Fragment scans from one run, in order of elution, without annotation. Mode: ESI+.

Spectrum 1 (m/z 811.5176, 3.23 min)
mz,intensity
809.5646,100
808.6075,49
807.6841,19
807.6105,49
790.5915,25
789.6326,18
748.5927,22
676.5486,18
557.4794,17
437.2093,18
365.2495,31
331.1727,21
319.2487,27
305.2063,18
252.1981,21
250.1828,20
215.1828,18
177.1647,18

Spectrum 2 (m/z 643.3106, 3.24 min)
mz,intensity
601.3380,53
546.2890,80
461.7088,68
422.2773,70
405.1936,68
379.2699,52
363.2064,54
315.1166,52
307.1457,71
302.0407,68
288.2883,54
275.0807,100
272.1021,53
229.9949,55
217.0990,54
169.0492,52
158.0547,53
95.0883,54

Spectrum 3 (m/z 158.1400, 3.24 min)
mz,intensity
146.0077,78
136.9995,53
134.9810,51
128.0759,74
123.9680,82
116.0072,100
102.0914,60
97.9975,70
97.9700,84

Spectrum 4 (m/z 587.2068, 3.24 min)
mz,intensity
585.3243,15
584.3118,23
583.7540,9
553.2879,10
552.2843,54
551.2794,100
541.2400,10
533.2717,9
423.7874,10
422.2769,13
414.7924,8
402.2509,9
345.2167,8
324.1633,8
323.1538,8
250.1136,8
189.0895,8
98.0665,9

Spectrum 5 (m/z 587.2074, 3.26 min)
mz,intensity
585.3193,17
552.2803,29
551.2802,100
533.2745,11
516.1773,7
491.3206,8
469.2473,7
459.3003,7
422.2747,8
401.2617,8
375.1539,7
371.2214,7
333.2036,7
307.1596,7
255.1708,7
215.1827,8
175.0811,7
174.1266,7

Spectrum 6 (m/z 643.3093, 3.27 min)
mz,intensity
641.3621,64
601.3364,51
599.3394,98
573.2981,83
559.3319,48
551.3182,79
545.2929,100
492.2606,47
489.1970,47
430.7673,47
422.7310,51
422.2852,82
414.2856,72
324.2098,49
277.0853,72
275.0711,73
190.1005,50
147.1110,61

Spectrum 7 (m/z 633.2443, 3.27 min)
mz,intensity
631.3571,13
630.3546,7
629.3515,8
599.3267,10
598.3276,29
597.3235,100
579.2957,5
505.2819,8
422.7842,10
344.2234,9
343.2251,8
303.2383,9
293.0539,5
291.1561,9
278.0898,11
277.0901,38
275.0734,17
227.8753,5

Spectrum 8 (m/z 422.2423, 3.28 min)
mz,intensity
413.7765,14
413.2762,11
393.2744,13
392.7708,51
392.2691,100
391.2696,9
384.2646,8
383.7618,15
383.2653,42
374.7584,11
374.2574,17
367.1768,10
365.7535,9
365.2546,14
334.7538,8
220.1399,16
202.1294,17
189.1241,10

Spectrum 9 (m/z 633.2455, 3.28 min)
mz,intensity
631.3628,8
630.3480,9
613.2917,4
599.3297,6
598.3283,33
597.3237,100
579.3104,6
505.2821,5
382.6682,4
357.1136,5
343.2249,7
307.1497,6
292.1647,4
277.0893,38
275.0740,10
236.1434,3
215.1390,4
157.0481,4

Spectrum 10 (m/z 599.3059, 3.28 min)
mz,intensity
597.3219,100
582.3077,9
571.3492,9
538.3735,8
536.3617,14
535.3605,41
506.3464,9
505.3474,21
491.3396,12
467.7313,9
440.8867,11
422.2781,25
414.3046,10
412.1688,9
411.2684,15
355.2299,10
327.1581,11
276.1874,10

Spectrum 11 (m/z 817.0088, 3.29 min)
mz,intensity
814.5950,32
813.5945,100
812.5885,42
789.6091,17
627.5262,12
423.2851,17
422.7778,37
422.2776,47
414.7804,16
414.2840,15
405.7798,15
405.2751,29
396.2702,14
392.2661,31
383.2639,19
374.7609,15
355.2374,13
123.1143,16

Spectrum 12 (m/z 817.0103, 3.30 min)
mz,intensity
814.5961,35
813.5946,99
812.5963,56
422.7817,47
422.2787,100
414.2808,54
405.7799,35
405.2738,37
404.2675,21
396.7758,24
396.2677,25
392.7664,30
392.2686,54
383.7571,30
383.2603,32
374.7594,21
374.2563,31
365.2441,25

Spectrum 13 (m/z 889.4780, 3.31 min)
mz,intensity
887.5953,33
886.5983,68
885.5933,54
846.5430,15
845.5505,16
844.5552,36
843.5507,100
827.5795,45
825.5585,21
803.5298,10
784.5320,33
783.5264,62
455.2877,11
440.8909,10
411.2402,11
381.1956,11
367.1798,10
203.1828,11

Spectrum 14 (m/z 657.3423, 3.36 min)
mz,intensity
654.1420,10
595.4031,10
594.4084,52
593.4037,100
565.3879,10
564.4002,27
563.3944,39
549.3791,22
499.3145,14
489.3336,11
475.2668,12
426.7666,10
422.7803,10
422.2780,27
342.2211,10
175.1022,10
161.1316,11
123.0393,10

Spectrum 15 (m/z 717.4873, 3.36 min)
mz,intensity
700.5447,65
699.5343,100
681.5270,90
627.4985,67
592.4769,50
591.4825,69
573.4641,92
365.3256,56
327.2332,51
245.2221,47
211.1473,44
201.1634,55
171.1160,45
163.1154,62
147.1172,74
135.1176,80
121.1031,59
109.1008,49

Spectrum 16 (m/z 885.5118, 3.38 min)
mz,intensity
883.5750,18
882.5313,11
881.5844,12
853.5264,13
844.5547,39
843.6144,16
843.5464,100
828.5811,14
827.5757,18
826.5613,11
825.5713,15
812.5881,15
784.5314,15
783.5287,57
616.4049,11
394.2057,10
383.2678,10
277.2134,10

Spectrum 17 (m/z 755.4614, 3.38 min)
mz,intensity
753.5110,69
697.5018,46
696.5011,44
695.5012,100
487.8115,31
457.3576,29
437.6794,34
430.1933,30
422.7923,34
410.2560,31
409.2570,36
405.4978,29
273.0382,35
238.9649,36
219.1767,30
197.1497,28
156.0944,35
135.1220,32

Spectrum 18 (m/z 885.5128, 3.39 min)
mz,intensity
883.5763,58
882.5519,24
881.5427,24
845.5394,25
844.5477,23
843.5494,100
828.5664,24
827.5867,42
826.5687,28
825.5656,69
784.5187,26
783.5286,57
765.5485,25
673.6348,24
427.2723,22
413.2078,23
355.2337,24
173.1382,26

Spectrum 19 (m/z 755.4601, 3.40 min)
mz,intensity
753.5112,43
696.5072,100
695.4951,59
694.4952,37
551.8463,37
423.7382,51
410.2804,40
396.8733,38
344.2597,36
334.0287,38
323.1037,39
301.0904,35
254.7642,37
247.1986,36
235.1446,36
219.1355,36
201.1147,49
183.0261,57

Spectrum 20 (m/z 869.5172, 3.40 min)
mz,intensity
867.5803,100
865.6107,24
827.5514,67
811.6000,34
810.5848,31
809.5698,22
755.5120,19
601.4780,19
504.0074,22
495.1833,21
427.2723,27
422.3058,19
413.2765,21
382.2597,21
359.2014,20
297.1739,19
287.2419,20
145.1003,20

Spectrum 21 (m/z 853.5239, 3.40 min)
mz,intensity
851.5882,100
828.5493,31
796.5412,26
795.5511,33
793.5695,42
497.2373,27
496.2258,33
494.2303,39
439.2237,27
412.7589,27
383.7554,27
382.2791,28
373.2447,26
354.7238,26
307.1666,31
288.1194,25
255.1423,25
189.1552,26

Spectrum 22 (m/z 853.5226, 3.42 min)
mz,intensity
851.5794,100
850.5278,32
849.6124,36
813.6014,33
811.5708,37
796.5629,56
511.2658,33
496.2122,66
495.2319,39
494.2269,40
405.2776,38
401.2737,33
395.2396,33
391.2562,34
366.2541,32
304.2163,36
288.1869,46
175.1075,34

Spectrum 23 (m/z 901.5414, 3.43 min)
mz,intensity
899.6198,48
899.5973,41
898.5975,38
897.6294,31
855.5394,31
842.5969,44
841.6119,100
809.6048,50
797.5168,32
783.5191,42
765.4922,37
642.6098,35
517.8514,31
496.2180,38
448.2036,32
429.2241,30
291.1570,31
245.1286,33

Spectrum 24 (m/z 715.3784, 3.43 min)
mz,intensity
713.3051,12
699.5300,14
653.4449,25
652.4431,53
651.4432,100
637.4315,13
623.4363,14
622.4238,22
621.4337,42
608.4186,20
557.3644,18
421.2513,13
411.2321,11
343.2562,12
273.1477,13
267.1616,13
95.0825,11
93.0791,12

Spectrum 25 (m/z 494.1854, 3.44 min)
mz,intensity
492.2820,58
462.2433,61
454.7825,60
448.3173,61
421.3412,62
421.2636,100
418.1938,65
412.3062,75
391.1932,71
353.6976,61
342.6923,58
330.7635,58
296.1422,73
290.8787,62
245.1317,58
237.1076,64
149.1259,70
102.8952,62

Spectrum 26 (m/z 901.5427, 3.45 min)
mz,intensity
899.6400,81
899.5870,57
899.5678,56
868.5796,38
842.6157,43
841.5994,59
829.5850,44
813.5673,42
781.6133,32
639.2698,34
497.2310,43
496.2150,58
496.1357,34
494.2312,100
483.1903,34
477.2513,36
281.1167,38
121.1023,41

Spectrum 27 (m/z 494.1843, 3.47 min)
mz,intensity
492.2826,67
491.2549,58
488.2516,54
473.2563,94
468.2568,100
462.7571,57
452.9811,59
450.2461,63
449.7396,56
421.3344,91
417.3034,60
416.2391,61
412.8319,56
377.2885,54
346.2824,58
322.2746,55
299.1635,58
145.0883,53

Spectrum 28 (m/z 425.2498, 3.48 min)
mz,intensity
423.2766,41
423.2323,18
422.7803,94
422.2765,100
413.7729,29
393.2804,18
392.7733,37
392.2696,44
383.2584,23
374.7625,24
374.2542,20
361.7783,17
346.2798,29
337.2742,23
310.2524,17
306.2267,18
297.2118,16
293.2033,16

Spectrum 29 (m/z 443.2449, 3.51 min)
mz,intensity
441.2856,60
441.2163,49
424.2069,59
413.2680,100
412.2641,65
403.2537,63
398.3021,55
383.2607,70
374.2608,57
365.3069,61
353.3127,51
317.2505,52
223.1630,63
220.0558,83
218.0526,49
183.0278,60
167.0734,49
164.0764,54

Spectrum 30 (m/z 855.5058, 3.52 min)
mz,intensity
853.5962,100
853.5009,30
852.5900,37
851.5812,26
795.5568,39
794.5648,23
793.5697,31
775.3202,23
695.2287,21
637.1392,25
530.9480,27
495.2237,21
413.7787,21
406.2625,37
362.1912,26
351.1019,22
312.6914,22
139.1136,21

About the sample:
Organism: Cyanobacteria
Instrument: maXis
Preparation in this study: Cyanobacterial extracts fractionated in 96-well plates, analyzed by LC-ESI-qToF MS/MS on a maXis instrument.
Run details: method: LC-ESI-qToF MS/MS, maXis
Project: Cyanobacteria
Accession: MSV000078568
